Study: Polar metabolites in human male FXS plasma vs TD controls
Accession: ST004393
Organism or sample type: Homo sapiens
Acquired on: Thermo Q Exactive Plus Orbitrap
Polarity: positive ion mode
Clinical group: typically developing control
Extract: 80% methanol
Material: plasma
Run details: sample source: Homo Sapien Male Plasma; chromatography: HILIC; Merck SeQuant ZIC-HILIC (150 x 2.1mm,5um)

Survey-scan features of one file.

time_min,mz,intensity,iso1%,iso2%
8.23,84.045,4.5e7,5,-
8.23,131.053,1.2e7,2,-
8.23,126.022,5.9e6,2,4
8.23,101.071,4.9e6,4,-
8.23,171.076,4.0e6,8,-
8.23,148.073,1.7e6,7,-
8.23,194.129,8.8e5,14,-
8.23,979.941,8.5e5,-,-
8.25,110.071,3.8e6,-,-
8.27,146.092,6.9e5,-,-
8.30,148.080,6.9e6,-,-
8.30,365.105,2.0e6,14,-
8.32,74.097,6.6e6,-,-
8.32,133.061,2.8e6,5,-
8.32,124.087,1.8e6,-,-
8.32,239.063,7.1e5,-,-
8.34,217.082,8.5e6,9,-
8.34,189.087,1.6e6,10,-
8.39,122.081,5.3e6,-,-
8.39,123.055,3.2e6,-,-
8.41,176.103,8.4e5,-,-
8.44,346.020,3.1e6,9,-
8.46,353.026,1.4e6,-,-
8.49,139.018,2.2e6,7,-
8.49,371.074,1.0e6,-,-
8.51,73.453,2.0e6,-,-
8.51,410.018,1.4e6,-,-
8.53,293.097,4.5e8,11,2
8.53,331.044,2.7e8,11,2
8.53,372.071,2.0e7,13,2
8.53,160.060,1.4e7,7,-
8.53,496.063,1.1e7,34,-
8.53,132.065,6.3e6,6,-
8.53,349.055,6.1e6,11,-
8.53,335.037,5.7e6,14,-
8.53,991.118,2.3e6,35,8
8.53,287.055,2.2e6,10,-
8.53,247.092,1.7e6,9,-
8.53,661.583,1.6e6,11,-
8.53,86.060,6.6e5,-,-
8.56,661.081,4.2e7,22,6
8.56,315.067,1.3e7,20,13
8.56,645.104,3.6e6,35,15
8.56,826.100,2.3e6,56,-
8.56,665.074,1.7e6,21,-
8.56,328.081,1.4e6,13,-
8.56,226.026,1.0e6,-,-
8.56,73.274,9.1e5,-,-
8.56,498.059,8.3e5,41,-
8.58,139.018,2.8e6,6,-
8.58,293.084,2.2e6,-,-
8.58,331.028,1.7e6,-,-
8.58,97.992,1.7e6,-,-
8.58,293.075,1.1e6,-,-
8.58,350.018,9.8e5,40,-
8.63,106.050,1.4e6,-,-
8.67,148.060,6.0e6,7,-
8.70,315.079,1.5e7,11,-
8.72,118.061,4.2e6,4,-
8.74,647.093,9.9e5,26,-
8.79,317.056,2.7e7,11,2
8.79,159.076,1.0e7,7,-
8.79,176.103,8.7e6,7,-
8.79,113.071,1.2e6,-,-
8.79,184.073,1.1e6,-,-
8.82,355.011,6.7e6,11,58
8.82,359.006,2.6e6,10,5
8.93,350.015,1.0e6,-,-
8.96,346.009,1.2e6,-,-
8.96,349.017,9.2e5,-,-
9.01,88.076,6.0e6,-,-
9.03,276.119,3.7e6,11,-
9.05,105.102,6.7e6,-,-
9.08,124.087,1.8e6,-,-
9.10,298.052,1.6e6,9,-
9.15,122.081,5.8e6,-,-
9.15,114.066,8.8e5,-,-
9.22,74.097,6.0e6,-,-
9.25,140.118,1.2e6,-,-
9.29,241.031,6.9e6,6,9
9.29,263.013,1.4e6,-,-
9.32,88.076,1.1e7,-,-
9.41,118.086,1.4e7,-,-
9.49,105.103,1.1e7,-,-
9.51,126.103,7.1e5,-,-
9.58,123.040,1.1e6,-,-
9.61,114.103,6.6e5,-,-
9.63,87.092,1.3e6,6,-
9.65,105.102,1.2e7,5,-
9.65,74.097,6.3e6,-,-
9.68,104.107,8.1e6,-,-
9.70,88.076,1.2e7,-,-
9.70,104.118,2.3e6,5,-
9.73,105.102,1.2e7,5,-
9.75,74.097,6.5e6,-,-
9.92,317.056,9.4e5,12,-
9.94,105.110,3.6e6,4,-
9.97,104.107,6.5e7,0,-
10.01,337.171,2.0e6,13,-
10.06,88.076,1.2e7,5,-
10.26,94.065,4.4e6,7,-
10.35,74.097,7.5e6,-,-
10.35,331.044,5.6e6,-,-
10.35,293.097,3.7e6,-,-
10.35,147.076,3.3e6,-,-
10.35,130.050,3.2e6,-,-
10.35,162.112,3.1e6,-,-
10.35,116.071,1.8e6,-,-
10.35,129.066,1.0e6,-,-
10.35,84.045,8.0e5,-,-
10.38,175.144,1.8e6,9,-
10.40,88.076,1.1e7,-,-
10.54,88.076,1.2e7,-,-
10.54,105.102,1.2e7,-,-
10.54,203.150,4.1e6,9,-
10.69,105.102,1.2e7,-,-
10.69,74.097,6.7e6,-,-
10.69,113.107,2.6e6,-,-
10.81,74.097,6.2e6,-,-
10.86,293.097,3.4e6,10,-
10.88,123.055,4.9e6,-,-
10.90,74.097,6.1e6,-,-
11.07,88.076,1.0e7,-,-
11.14,105.102,1.0e7,-,-
11.29,189.160,2.0e6,12,-
11.39,88.076,1.1e7,-,-
11.41,74.097,6.6e6,-,-
11.41,162.112,7.3e5,-,-
11.46,105.102,1.1e7,-,-
11.46,191.139,1.0e7,9,-
11.46,116.071,4.8e6,6,-
11.46,133.097,4.4e6,6,-
11.48,115.087,2.0e6,6,-
11.58,74.097,6.9e6,-,-
11.87,88.076,1.2e7,-,-
11.87,130.086,8.3e5,7,-
11.89,105.102,1.1e7,-,-
11.89,161.128,4.2e6,7,-
12.37,74.097,6.9e6,-,-
12.49,74.097,7.2e6,-,-
12.52,147.113,8.3e6,7,-
12.52,130.086,5.8e6,7,-
12.52,84.081,2.9e6,5,-
12.54,87.092,1.4e6,-,-
12.57,88.076,1.2e7,-,-
12.64,137.071,8.7e5,-,-
12.98,74.097,7.2e6,-,-
13.00,113.107,2.8e6,-,-
13.05,175.119,2.8e7,6,-
13.05,181.139,1.5e6,-,-
13.10,105.103,9.4e6,-,-
13.14,112.087,9.6e5,-,-
13.19,88.076,1.0e7,-,-
13.22,74.097,7.3e6,-,-
13.22,113.107,2.7e6,-,-
13.53,189.134,1.4e6,7,4
13.65,74.097,7.2e6,-,-
13.77,74.097,7.7e6,-,-
13.94,88.076,1.1e7,-,-
13.94,105.102,9.8e6,-,-
13.94,122.081,5.1e6,-,-
13.96,74.097,8.1e6,-,-
14.01,88.076,1.1e7,-,-
14.09,74.097,8.1e6,-,-
14.13,113.107,3.9e6,-,-
14.33,74.097,8.3e6,-,-
14.54,88.076,1.1e7,-,-
14.57,105.102,9.7e6,-,-
14.71,88.076,1.1e7,-,-
15.00,74.097,8.0e6,-,-
15.03,105.102,9.4e6,-,-
15.05,88.076,1.1e7,-,-
15.05,74.097,8.3e6,-,-
15.22,74.097,8.1e6,-,-
15.32,105.103,9.2e6,-,-
15.49,74.097,8.7e6,-,-
15.58,74.097,8.5e6,-,-
15.70,113.107,3.7e6,-,-
15.80,88.076,1.0e7,-,-
15.80,74.097,8.7e6,-,-
15.94,88.076,1.1e7,-,-
15.94,115.123,9.7e5,-,-
16.14,88.076,1.0e7,-,-
16.19,105.102,8.6e6,-,-
16.19,74.097,8.4e6,-,-
16.43,88.076,9.8e6,-,-
